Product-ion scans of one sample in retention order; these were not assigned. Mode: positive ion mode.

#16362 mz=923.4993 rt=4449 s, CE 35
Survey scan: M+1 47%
{"msms": [[298.3160,5],[312.2774,8],[362.2775,8],[411.3977,11],[423.4623,53],[424.5161,85],[442.4727,17],[549.5880,15],[561.3214,5],[563.0347,7],[566.0766,9],[567.4153,38],[568.1213,32],[581.3088,35],[582.4616,35],[584.8732,6],[585.7658,9],[586.3781,7],[593.4218,9],[599.5425,12],[678.4495,7],[681.1675,8],[724.9484,13],[726.1349,100],[739.5201,17],[741.5395,26],[744.0956,18],[756.3149,10],[762.0154,8],[766.7621,5],[780.5681,16],[835.6933,8],[839.1867,15],[849.8925,19],[883.6575,5],[907.6603,18]]}

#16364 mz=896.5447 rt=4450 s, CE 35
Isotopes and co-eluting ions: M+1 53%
{"msms": [[343.2600,37],[554.3392,15],[787.3531,5],[832.4860,6],[878.4896,100]]}

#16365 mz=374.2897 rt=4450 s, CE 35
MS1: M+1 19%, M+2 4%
{"msms": [[356.2672,100]]}

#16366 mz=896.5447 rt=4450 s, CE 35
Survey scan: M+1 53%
{"msms": [[501.3235,5],[555.5422,7],[629.6430,5],[630.3547,8],[671.8946,4],[775.2659,13],[831.7070,5],[842.5291,4],[878.9262,41],[879.6892,100]]}

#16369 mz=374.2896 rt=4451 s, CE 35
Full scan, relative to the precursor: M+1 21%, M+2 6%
{"msms": [[338.3562,4],[356.2918,100]]}

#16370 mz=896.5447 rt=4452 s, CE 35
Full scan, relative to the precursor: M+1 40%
{"msms": [[343.1926,25],[554.2839,18],[765.3564,10],[878.5441,100]]}

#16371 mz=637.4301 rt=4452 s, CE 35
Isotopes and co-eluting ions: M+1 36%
{"msms": [[306.0184,29],[325.3348,19],[421.3715,32],[456.3853,26],[488.2637,100],[601.6766,34],[618.6821,68],[619.5984,13],[628.4129,27]]}

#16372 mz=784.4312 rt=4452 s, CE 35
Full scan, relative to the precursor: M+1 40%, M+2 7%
{"msms": [[329.3084,15],[360.2823,14],[423.9838,23],[441.9995,15],[473.7800,11],[522.2327,8],[523.4975,17],[524.2701,12],[525.3435,30],[550.3156,14],[551.3884,11],[565.1811,34],[575.4802,23],[581.3248,10],[588.4632,10],[607.4124,15],[608.7474,16],[611.0392,14],[612.6287,10],[624.6072,14],[631.5219,24],[633.4005,10],[653.2130,15],[670.8605,47],[702.5308,25],[713.7127,10],[719.4529,17],[720.1143,16],[730.5767,8],[746.8532,24],[747.9661,9],[748.7460,13],[759.0230,20],[765.4516,41],[766.7004,100],[778.3706,10]]}

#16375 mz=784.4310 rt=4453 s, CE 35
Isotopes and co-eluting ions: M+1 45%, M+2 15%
{"msms": [[307.2409,41],[430.2427,30],[475.3770,53],[483.1770,13],[494.2092,51],[515.5507,20],[534.3373,56],[593.9888,52],[641.3557,11],[651.3625,58],[669.1870,100],[670.5875,17],[671.3774,25],[713.5344,13],[732.1829,13],[734.7847,42],[737.6065,63],[748.7133,19],[757.2349,78],[766.8195,86],[767.6415,48]]}

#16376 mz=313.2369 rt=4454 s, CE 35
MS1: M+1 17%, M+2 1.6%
{"msms": [[228.0825,10],[260.2075,6],[278.2416,46],[296.1026,100],[296.9828,8]]}

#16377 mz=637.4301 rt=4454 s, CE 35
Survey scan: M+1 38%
{"msms": [[231.0387,23],[239.9325,20],[269.0656,25],[301.1895,16],[302.2601,20],[326.1913,16],[367.3892,33],[409.2426,14],[421.1313,28],[425.2007,16],[431.6758,33],[439.2624,100],[457.2576,7],[475.2467,25],[489.8749,20],[491.0865,24],[523.6687,19],[538.5019,16],[568.2213,17],[571.8558,40],[583.5320,11],[588.7575,57],[593.1248,14],[594.1602,26],[601.5618,46],[617.1436,39],[619.2899,64],[625.6159,48],[630.4843,7]]}

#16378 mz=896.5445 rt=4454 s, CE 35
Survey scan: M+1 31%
{"msms": [[343.4016,12],[344.3645,7],[347.2103,5],[402.8085,8],[460.2839,4],[554.7229,18],[572.4647,5],[630.2909,7],[634.0678,5],[656.9337,6],[673.4872,5],[679.5590,4],[698.8937,5],[699.5443,5],[718.5388,4],[727.8580,9],[735.5115,7],[738.7269,5],[775.0266,17],[785.5193,5],[814.3343,7],[831.9229,8],[849.8079,6],[851.7747,5],[854.1527,7],[859.9854,4],[861.6601,5],[868.5488,4],[878.9556,67],[879.7213,100],[885.6026,5]]}

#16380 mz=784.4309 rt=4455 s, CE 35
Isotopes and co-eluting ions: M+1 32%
{"msms": [[352.9015,29],[440.9945,13],[521.9709,44],[667.4855,25],[681.0006,45],[688.2603,27],[705.9944,57],[738.4748,30],[766.5913,100]]}

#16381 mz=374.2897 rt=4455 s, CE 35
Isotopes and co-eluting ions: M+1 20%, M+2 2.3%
{"msms": [[339.3444,5],[357.1739,100]]}

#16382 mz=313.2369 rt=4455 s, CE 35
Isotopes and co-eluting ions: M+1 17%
{"msms": [[227.9150,11],[259.9939,5],[278.1949,49],[296.1417,100],[297.1142,6]]}

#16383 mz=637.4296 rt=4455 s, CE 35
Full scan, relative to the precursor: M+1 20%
{"msms": [[172.1938,8],[220.9265,13],[237.9851,5],[278.3165,11],[279.1791,13],[313.3861,33],[367.3667,16],[387.1336,12],[409.2711,6],[414.9235,10],[421.2579,27],[427.2935,21],[443.1959,6],[457.3491,10],[484.1357,9],[505.5170,24],[506.3868,27],[520.6309,9],[522.1058,46],[524.7663,7],[534.7759,10],[547.6511,20],[550.1111,27],[565.6296,8],[570.4647,5],[579.0863,30],[591.3942,25],[593.3094,16],[594.8104,27],[606.7597,17],[614.7867,21],[616.6804,17],[619.3295,100],[621.3763,23],[623.0981,19]]}

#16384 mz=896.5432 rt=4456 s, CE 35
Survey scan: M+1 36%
{"msms": [[271.7675,8],[423.4399,6],[456.9416,12],[523.1967,18],[555.8149,8],[599.2006,16],[638.6537,15],[690.6438,7],[727.5145,13],[747.2836,12],[766.2896,35],[810.6516,5],[823.2332,27],[870.2133,38],[879.6813,100]]}

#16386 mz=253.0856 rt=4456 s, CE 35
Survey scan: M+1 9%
{"msms": [[129.0578,6],[151.0469,100],[152.0275,9],[165.1678,5],[167.1299,11],[185.0592,6],[193.8949,5],[206.2292,5],[211.1320,9],[217.2277,13],[223.2828,7],[225.0245,5],[226.0798,10],[234.9315,36],[238.0459,23],[251.1516,5]]}

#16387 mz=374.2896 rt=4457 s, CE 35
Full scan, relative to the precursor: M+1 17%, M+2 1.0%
{"msms": [[357.2370,100]]}

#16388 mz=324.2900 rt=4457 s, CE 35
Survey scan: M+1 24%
{"msms": [[268.1773,100],[307.3188,90]]}

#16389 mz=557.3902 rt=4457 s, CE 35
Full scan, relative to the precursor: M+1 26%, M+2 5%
{"msms": [[398.2854,4],[414.3446,4],[426.3077,100],[539.3188,12],[548.3885,5]]}

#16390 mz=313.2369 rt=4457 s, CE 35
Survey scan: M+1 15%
{"msms": [[228.0849,11],[260.2979,6],[278.1884,33],[296.1336,100],[297.0318,13]]}

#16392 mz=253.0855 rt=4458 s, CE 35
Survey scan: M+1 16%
{"msms": [[122.9279,5],[128.9442,15],[146.8419,5],[151.0573,100],[152.0718,9],[157.0551,4],[167.1026,6],[168.8826,11],[177.2217,5],[183.1517,10],[185.0566,8],[192.0206,4],[193.1873,4],[197.2510,16],[200.9392,9],[210.1795,6],[225.0385,28],[232.1380,9],[235.2191,60],[237.8984,19]]}

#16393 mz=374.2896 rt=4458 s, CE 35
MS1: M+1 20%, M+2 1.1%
{"msms": [[357.2722,100]]}

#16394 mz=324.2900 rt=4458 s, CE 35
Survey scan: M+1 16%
{"msms": [[268.1465,97],[306.2583,5],[307.3736,100]]}

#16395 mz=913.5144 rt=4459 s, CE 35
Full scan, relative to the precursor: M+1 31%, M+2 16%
{"msms": [[361.6738,19],[380.4664,11],[476.1035,12],[501.3068,16],[525.5630,36],[526.6711,15],[540.4039,16],[545.4360,100],[546.4397,22],[601.5764,14],[632.3176,36],[633.6224,12],[651.4724,20],[655.3610,21],[669.6387,19],[698.4518,42],[740.7264,27],[745.4578,13],[746.7920,24],[749.8119,18],[762.6030,11],[779.5142,21],[799.0828,16],[812.4580,14],[813.5413,19],[821.6163,19],[823.8806,14],[841.0651,16],[846.3516,48],[848.0338,13],[852.5114,13],[868.1001,10],[883.4971,32],[888.3668,41],[891.1501,22],[895.5999,23]]}

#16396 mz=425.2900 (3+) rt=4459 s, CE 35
{"msms": [[145.1576,12],[159.0941,7],[175.3324,7],[203.0769,5],[241.2716,5],[250.8073,4],[261.2206,15],[263.1029,6],[266.2840,11],[269.1627,5],[279.1855,19],[285.3327,4],[299.2544,4],[321.0165,13],[326.3203,6],[329.2734,5],[333.9388,16],[341.1179,10],[347.1431,6],[361.5069,10],[365.2959,13],[371.2723,46],[377.0378,16],[388.5081,9],[389.4053,58],[394.3152,7],[406.5758,27],[407.3372,100],[408.1040,7],[473.2222,7],[568.4221,7],[634.3603,4],[702.0728,6],[718.1334,6],[1259.3146,5]]}

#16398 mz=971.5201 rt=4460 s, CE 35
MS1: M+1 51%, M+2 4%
{"msms": [[381.9559,9],[486.4381,16],[494.4078,13],[644.9114,16],[669.3699,10],[745.4838,10],[769.4563,16],[777.7308,12],[895.6261,12],[902.5807,30],[908.3006,100],[911.0648,87],[911.8708,92],[953.9202,10]]}

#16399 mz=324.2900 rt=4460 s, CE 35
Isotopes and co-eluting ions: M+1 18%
{"msms": [[268.2234,100],[306.6772,19]]}

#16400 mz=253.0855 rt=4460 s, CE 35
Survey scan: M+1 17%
{"msms": [[109.0897,5],[129.0328,5],[147.1633,5],[150.9730,100],[153.0799,4],[178.8812,5],[186.1651,22],[192.9668,4],[197.2429,12],[206.8409,8],[211.1496,11],[217.2303,12],[225.1310,14],[235.1569,26],[236.0007,5],[237.9477,22],[244.2598,6]]}

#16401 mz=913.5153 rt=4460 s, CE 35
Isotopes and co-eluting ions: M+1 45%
{"msms": [[287.0113,39],[293.7867,51],[295.2455,29],[335.2211,25],[406.3195,20],[474.4986,50],[475.3915,29],[527.7274,82],[577.5058,34],[583.4429,26],[632.7634,22],[650.9436,12],[676.0817,12],[677.1128,42],[683.3526,30],[687.2184,39],[696.4544,43],[732.4315,29],[738.5582,41],[746.5942,28],[759.8001,13],[769.8511,30],[781.2980,20],[793.7557,20],[795.1944,17],[824.5782,28],[830.7523,22],[838.1678,24],[846.8154,68],[858.5622,21],[861.8380,25],[864.4273,74],[877.2778,22],[894.2350,27],[895.9210,100],[898.5659,80]]}

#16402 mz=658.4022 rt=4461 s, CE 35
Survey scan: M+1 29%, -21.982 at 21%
{"msms": [[299.2066,6],[317.0556,33],[430.2351,6],[496.0930,4],[499.2985,55],[512.1158,6],[513.1655,41],[513.7890,6],[527.2198,100],[530.3189,7],[541.2994,81],[546.2378,5],[559.5579,4],[585.2654,6],[596.0176,6],[599.0834,6],[623.2230,32],[640.1562,32],[641.0714,5],[644.1075,8]]}

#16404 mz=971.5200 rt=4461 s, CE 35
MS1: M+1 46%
{"msms": [[645.4203,52],[662.1198,26],[824.6445,24],[837.2311,81],[891.8941,53],[952.6142,100]]}

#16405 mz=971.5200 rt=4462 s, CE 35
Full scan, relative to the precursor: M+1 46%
{"msms": [[467.3480,17],[494.6783,20],[509.5455,21],[515.3480,29],[563.9918,27],[588.7200,31],[590.7527,19],[615.1353,16],[641.1638,25],[659.9000,17],[693.2438,29],[694.4837,22],[702.6786,29],[708.1619,21],[709.8462,23],[752.1111,22],[771.2963,35],[785.3387,20],[791.5560,19],[796.5558,63],[804.3751,28],[836.4565,22],[841.2392,29],[842.4686,54],[846.6801,52],[852.9153,38],[855.0959,36],[860.7504,18],[884.7161,28],[893.6005,79],[901.7953,31],[917.8783,22],[918.5479,35],[939.5762,100],[953.7692,20],[954.4903,22]]}

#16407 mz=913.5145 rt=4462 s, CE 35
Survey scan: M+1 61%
{"msms": [[327.1466,14],[481.3228,24],[527.1890,10],[661.3242,56],[731.2652,26],[851.5967,100],[868.1313,7],[895.5949,19]]}

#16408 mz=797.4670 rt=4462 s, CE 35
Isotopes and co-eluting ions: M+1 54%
{"msms": [[351.2114,6],[412.2219,8],[423.4173,40],[427.0414,9],[439.3031,9],[441.4304,54],[474.3662,6],[536.9707,8],[557.3398,8],[581.5685,15],[599.1639,100],[599.7825,5],[616.9528,28],[618.2650,4],[632.2417,7],[658.5557,5],[665.3442,7],[680.3519,9],[682.4705,9],[684.7365,10],[688.4501,4],[691.5461,5],[696.7637,6],[710.1782,7],[732.2626,7],[735.5920,5],[737.5151,6],[742.8304,15],[751.4217,5],[753.3728,5],[761.0720,28],[778.3318,31],[779.5034,29],[780.8004,6]]}

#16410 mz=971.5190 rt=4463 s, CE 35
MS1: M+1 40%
{"msms": [[320.3160,17],[339.1317,25],[423.7364,100],[515.6793,22],[520.2257,16],[553.2466,17],[581.4687,43],[598.4298,50],[662.6495,33],[686.3433,24],[733.5690,27],[752.5482,14],[832.1124,44],[839.4556,74],[845.3081,49],[858.5926,46],[865.4099,49],[873.2772,16],[879.7782,20],[897.4637,12],[900.3345,49],[902.7893,11],[905.5446,46],[927.4634,8],[928.4404,14],[934.7723,21],[940.6021,29],[951.1225,37],[952.8218,78]]}

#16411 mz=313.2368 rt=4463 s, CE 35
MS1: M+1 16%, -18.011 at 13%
{"msms": [[227.0117,9],[259.0807,6],[277.2538,41],[295.2636,100],[304.3227,4]]}

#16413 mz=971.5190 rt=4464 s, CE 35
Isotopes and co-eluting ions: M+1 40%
{"msms": [[427.2632,29],[592.4048,21],[628.4479,14],[642.2198,27],[768.8227,14],[771.9009,100],[795.2485,7],[856.7523,13],[913.3344,21],[934.2153,55],[954.3457,29]]}

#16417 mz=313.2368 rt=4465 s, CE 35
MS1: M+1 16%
{"msms": [[227.0614,9],[277.3032,32],[295.1157,100]]}

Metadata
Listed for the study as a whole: food metagenome, blank sample
Mass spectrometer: LTQ-FT (Thermo Fisher Scientific)
Run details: food: Natto; organism: food metagenome
Project: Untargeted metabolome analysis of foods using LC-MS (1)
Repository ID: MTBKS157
